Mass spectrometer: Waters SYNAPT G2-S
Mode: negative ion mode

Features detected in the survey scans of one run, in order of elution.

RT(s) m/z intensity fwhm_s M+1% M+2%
309 452.219 1.8e3 27 - -
309 567.266 8.8e2 42 - -
309 403.140 8.3e2 47 - -
312 343.194 5.3e3 16 - -
312 263.137 5.2e3 31 - -
312 343.078 5.0e3 43 26 -
312 282.041 4.9e3 16 - -
312 237.074 3.3e3 16 - -
312 239.089 2.9e3 20 - -
312 450.209 2.5e3 47 42 -
312 376.139 2.3e3 20 - -
312 355.135 2.3e3 16 - -
312 363.114 1.3e3 20 - -
312 383.071 1.1e3 24 - -
312 349.093 8.2e2 35 - -
317 365.190 4.5e3 16 - -
317 405.218 3.7e3 32 - -
317 357.209 3.2e3 27 - -
317 447.158 2.7e3 32 - -
317 307.080 2.5e3 16 - -
317 391.073 2.4e3 24 - -
317 219.099 2.2e3 16 - -
317 543.141 2.1e3 16 - -
317 384.170 1.2e3 39 - -
317 433.202 1.1e3 31 - -
317 424.164 9.7e2 27 - -
320 433.105 5.4e3 24 19 -
320 365.115 5.3e3 24 - -
320 147.045 4.2e3 19 - -
320 609.134 2.6e3 19 - -
320 301.104 2.4e3 24 - -
320 319.079 2.2e3 23 - -
320 287.099 1.9e3 23 - -
320 358.193 1.9e3 32 - -
320 201.112 1.7e3 50 - -
320 373.137 9.8e2 43 - -
320 308.156 9.3e2 23 - -
320 356.177 8.7e2 34 - -
325 331.074 3.1e3 19 - -
325 468.203 2.5e3 19 - -
325 441.111 1.7e3 50 - -
325 434.213 1.5e3 31 - -
325 551.140 1.3e3 23 - -
325 465.169 1.3e3 74 - -
325 338.167 1.2e3 24 - -
325 413.197 7.0e2 39 - -
328 431.209 4.1e3 16 - -
328 480.237 3.3e3 15 - -
328 483.153 2.9e3 19 - -
328 337.067 2.8e3 12 - -
328 377.119 2.4e3 43 - -
328 401.212 2.4e3 51 - -
328 401.176 2.2e3 16 - -
328 443.163 2.0e3 15 - -
328 315.188 1.8e3 35 - -
328 397.087 1.8e3 27 - -
328 439.096 1.7e3 39 - -
328 417.113 1.7e3 19 - -
328 527.179 1.6e3 31 - -
328 541.128 1.5e3 23 - -
328 317.063 1.3e3 40 - -
328 399.103 1.1e3 59 - -
328 225.076 1.1e3 43 - -
328 322.171 7.3e2 24 - -
328 497.167 7.2e2 23 - -
332 367.075 2.4e3 16 - -
332 330.199 2.4e3 35 - -
332 519.254 1.7e3 39 - -
332 455.127 1.7e3 23 - -
332 815.359 1.6e3 24 - -
332 400.201 1.5e3 51 - -
332 695.241 1.2e3 74 - -
332 493.162 1.0e3 43 - -
336 323.006 5.0e3 27 - -
336 383.058 4.8e3 16 - -
336 593.140 4.0e3 24 - -
336 316.079 3.5e3 51 - -
336 431.128 2.9e3 31 - -
336 314.099 2.6e3 19 - -
336 377.212 2.5e3 35 - -
336 335.018 2.1e3 12 - -
336 283.115 2.0e3 24 - -
336 321.141 1.5e3 27 - -
336 359.120 1.4e3 31 - -
336 563.131 1.3e3 27 - -
336 553.254 1.1e3 31 - -
336 311.108 1.0e3 39 - -
336 413.172 8.6e2 42 - -
340 361.088 4.8e3 24 - -
340 459.188 4.8e3 16 - -
340 545.156 4.7e3 16 31 -
340 303.177 4.0e3 12 - -
340 499.187 4.0e3 20 - -
340 595.218 3.2e3 20 - -
340 414.229 2.8e3 12 - -
340 375.140 2.2e3 67 - -
340 523.267 2.1e3 19 - -
340 287.053 1.6e3 59 - -
344 445.107 5.0e3 20 - -
344 217.106 4.5e3 20 - -
